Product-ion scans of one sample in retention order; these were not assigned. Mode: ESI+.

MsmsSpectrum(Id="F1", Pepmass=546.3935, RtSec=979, peaks=[(271.1697, 100.0), (165.0938, 93.3), (141.8354, 83.3), (291.2385, 81.6), (392.8115, 80.0), (364.8968, 78.3), (529.3804, 78.3), (222.0716, 76.6), (143.0540, 75.0), (247.1959, 75.0), (316.1187, 75.0), (456.3327, 75.0), (465.2387, 73.3), (503.7672, 71.6), (504.9964, 71.6), (155.0676, 70.0), (452.0867, 68.3), (489.2787, 65.0), (544.2906, 65.0), (199.0902, 63.3), (466.2326, 63.3), (531.3788, 63.3), (509.4430, 60.0), (531.4358, 58.3)])

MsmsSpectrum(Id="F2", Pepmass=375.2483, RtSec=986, peaks=[(375.2497, 100.0), (373.1326, 8.8), (332.2728, 7.8), (158.9809, 7.5), (218.9068, 7.5), (143.0780, 7.2), (220.2339, 7.2), (182.0060, 6.7), (189.0925, 6.7), (224.1649, 6.5), (329.7381, 6.5), (239.7740, 6.4), (370.3544, 6.4), (208.1152, 6.1), (305.1397, 5.9), (304.8307, 5.7), (260.1155, 5.6), (307.2087, 5.6)])

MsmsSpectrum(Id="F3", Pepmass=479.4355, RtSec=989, peaks=[(479.4358, 100.0), (461.4238, 50.1), (462.4244, 33.7), (225.1445, 17.4), (125.1062, 14.3), (421.3613, 13.7), (422.3618, 12.7), (423.3717, 9.1), (195.1134, 7.6), (237.9948, 7.3), (451.3069, 6.9), (232.7915, 6.8), (398.1495, 6.8), (460.1272, 6.8), (194.1138, 6.6), (472.9895, 6.4), (230.7372, 6.2), (429.4026, 6.2), (436.9832, 6.2), (209.1002, 6.0), (227.1580, 6.0), (424.3831, 6.0), (158.9601, 5.8), (117.0673, 5.7), (317.2120, 5.4), (463.4304, 5.4), (224.1578, 5.3), (283.1260, 5.2)])

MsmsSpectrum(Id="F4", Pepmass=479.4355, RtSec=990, peaks=[(479.4366, 100.0), (461.4282, 46.4), (462.4324, 27.0), (421.3524, 20.2), (226.1470, 12.9), (321.3327, 12.6), (225.1399, 11.3), (125.1077, 11.2), (441.1954, 10.4), (294.0191, 9.0), (330.2498, 9.0), (423.3743, 9.0), (477.4323, 8.9), (440.4140, 8.6), (226.9556, 8.4), (210.9144, 8.1), (173.0767, 8.0), (461.0498, 8.0), (477.2797, 7.7), (96.9832, 7.3), (408.4052, 7.3), (401.3169, 7.2), (463.4237, 7.2), (227.1483, 6.9), (465.2560, 6.9), (118.0729, 6.7), (422.3714, 6.7), (424.3734, 6.6)])

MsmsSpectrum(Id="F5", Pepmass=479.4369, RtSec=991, peaks=[(479.4371, 100.0), (461.4278, 22.0), (421.3625, 14.6), (225.1375, 13.2), (462.4246, 9.7), (423.3719, 6.2), (226.1512, 5.9), (463.4261, 5.8), (422.3610, 5.3), (216.0267, 4.7), (476.2638, 4.7), (476.4463, 4.4), (101.1131, 4.1), (340.0991, 4.1), (406.9911, 4.1), (223.1431, 3.8), (477.4142, 3.8), (406.1942, 3.7), (441.2812, 3.7), (101.0390, 3.5), (305.0938, 3.5), (68.0807, 3.4), (476.7982, 3.3), (321.3218, 3.2), (445.9117, 3.2), (125.1063, 3.1), (333.9608, 3.1), (344.1929, 3.1)])

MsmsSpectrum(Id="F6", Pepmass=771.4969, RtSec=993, peaks=[(771.4989, 100.0), (493.2770, 10.7), (519.2953, 8.4), (226.9520, 7.7), (430.9010, 5.5), (117.0569, 4.8), (158.9646, 4.8), (121.1030, 4.6), (430.4316, 4.6), (460.9232, 3.9), (184.0764, 3.8), (294.9351, 3.8), (495.2696, 3.8), (522.2944, 3.8), (288.9469, 3.7), (430.9404, 3.7), (442.2887, 3.7), (207.1713, 3.6), (530.9633, 3.6), (769.5412, 3.6), (236.9252, 3.5), (243.0887, 3.5), (265.9642, 3.5), (468.7672, 3.5), (520.2950, 3.5), (757.8151, 3.5), (362.9226, 3.4), (477.1643, 3.4)])

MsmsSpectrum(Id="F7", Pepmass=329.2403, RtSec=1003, peaks=[(329.2429, 100.0), (286.2813, 56.7), (261.1323, 27.3), (304.2887, 17.9), (285.2789, 15.0), (268.2676, 10.8), (252.1046, 9.4), (327.2081, 9.3), (125.0930, 8.9), (302.2295, 8.4), (153.1330, 8.2), (161.9455, 8.2), (207.0481, 8.1), (218.7827, 8.1), (288.2874, 8.1), (121.0832, 7.9), (177.0907, 7.9), (167.1485, 7.7), (240.1280, 7.7), (244.2008, 7.7), (232.9562, 7.6), (236.9006, 7.6), (238.9883, 7.6), (278.1556, 7.6), (139.1343, 7.4), (303.2914, 7.2), (189.0538, 7.0), (327.1457, 7.0)])

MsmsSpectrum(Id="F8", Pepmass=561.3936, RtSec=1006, peaks=[(561.3913, 100.0), (559.3771, 14.7), (465.2601, 14.3), (532.6641, 13.2), (410.1202, 12.5), (470.3181, 12.5), (310.1654, 12.3), (494.1758, 10.6), (142.0720, 10.0), (409.2058, 10.0), (499.3704, 9.8), (522.3562, 9.8), (308.2825, 9.6), (559.4229, 9.6), (251.2323, 9.4), (224.0654, 8.9), (527.3810, 8.5), (314.2800, 8.3), (543.4856, 8.3), (545.7430, 8.3), (545.3850, 7.4)])

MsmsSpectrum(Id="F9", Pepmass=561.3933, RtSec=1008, peaks=[(561.3953, 100.0), (495.7790, 6.8), (559.5267, 6.8), (404.0768, 6.2), (426.2205, 6.2), (467.3878, 5.9), (495.8543, 5.7), (559.3185, 5.6), (173.1344, 5.2), (368.8908, 5.2), (177.1220, 5.1), (558.3597, 5.1), (173.0797, 5.0), (408.2363, 5.0), (359.2301, 4.9), (142.9987, 4.7), (473.1973, 4.7), (277.0970, 4.5), (373.8770, 4.5), (363.2778, 4.4), (499.3394, 4.4), (559.3904, 4.4), (420.3037, 4.3), (493.3755, 4.3), (559.2772, 4.3), (559.4608, 4.3), (337.1394, 4.2), (452.1064, 4.2)])

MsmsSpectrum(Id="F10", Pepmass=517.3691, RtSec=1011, peaks=[(517.3679, 100.0), (94.9262, 10.3), (146.9791, 9.1), (240.0838, 8.4), (250.9830, 7.9), (214.1115, 7.7), (449.3128, 7.7), (465.7707, 7.7), (515.3552, 7.7), (513.0543, 7.2), (459.1964, 7.0), (174.0808, 6.8), (449.3719, 6.8), (240.9172, 6.7), (356.2558, 6.7), (461.3271, 6.5), (359.0147, 6.3), (469.8472, 6.3), (477.1795, 6.3), (143.0343, 6.2), (496.6961, 6.2), (515.2656, 6.2), (193.1968, 6.0), (232.9734, 6.0), (299.0635, 4.8)])

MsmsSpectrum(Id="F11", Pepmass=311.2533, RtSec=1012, peaks=[(311.2551, 100.0), (309.2025, 57.1), (309.1312, 6.2), (154.9953, 4.4), (266.8761, 4.0), (114.9579, 3.9), (147.0855, 3.9), (103.1080, 3.8), (205.9264, 3.8), (111.1132, 3.6), (212.9339, 3.6), (112.0930, 3.5), (278.9122, 3.4), (161.1028, 3.3), (184.8896, 3.3), (238.1576, 3.2), (214.0011, 3.1), (142.9369, 3.0), (239.0153, 3.0), (65.0234, 2.9), (221.1425, 2.9), (163.8885, 2.8), (253.7404, 2.8), (294.1420, 2.7)])

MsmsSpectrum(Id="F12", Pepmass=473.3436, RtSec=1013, peaks=[(473.3439, 100.0), (389.0202, 6.6), (183.0296, 5.5), (163.1122, 5.3), (295.2421, 5.2), (315.2795, 5.2), (95.8711, 4.8), (470.2734, 4.8), (157.9029, 4.7), (336.0878, 4.7), (471.4283, 4.7), (329.2018, 4.6), (471.2765, 4.3), (385.7498, 4.1), (407.1754, 4.1), (375.2213, 4.0), (414.2177, 4.0), (459.4146, 4.0), (376.7728, 3.9), (397.2366, 3.9), (406.8220, 3.9), (182.0616, 3.8), (471.3202, 3.8), (200.9501, 3.7), (236.0766, 3.7), (321.8727, 3.7), (368.1878, 3.7), (457.3812, 3.7)])

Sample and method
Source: Peltigera hymenina (lichen)
Mass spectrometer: maXis
Study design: Surface scrapes from 110 spots of a single Peltigera lichen piece were extracted and analysed by LC-MS/MS to map small molecules and assign them to the microbial producers. The runs are spatial samples of one specimen, with no treatment groups.
This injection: material: lichen surface scrape; method: UHPLC C18, Maxis Q-TOF, positive ESI; extract: 50:50 acetonitrile/water
Study: Peltigera sp Lichen Average Surface Scrape
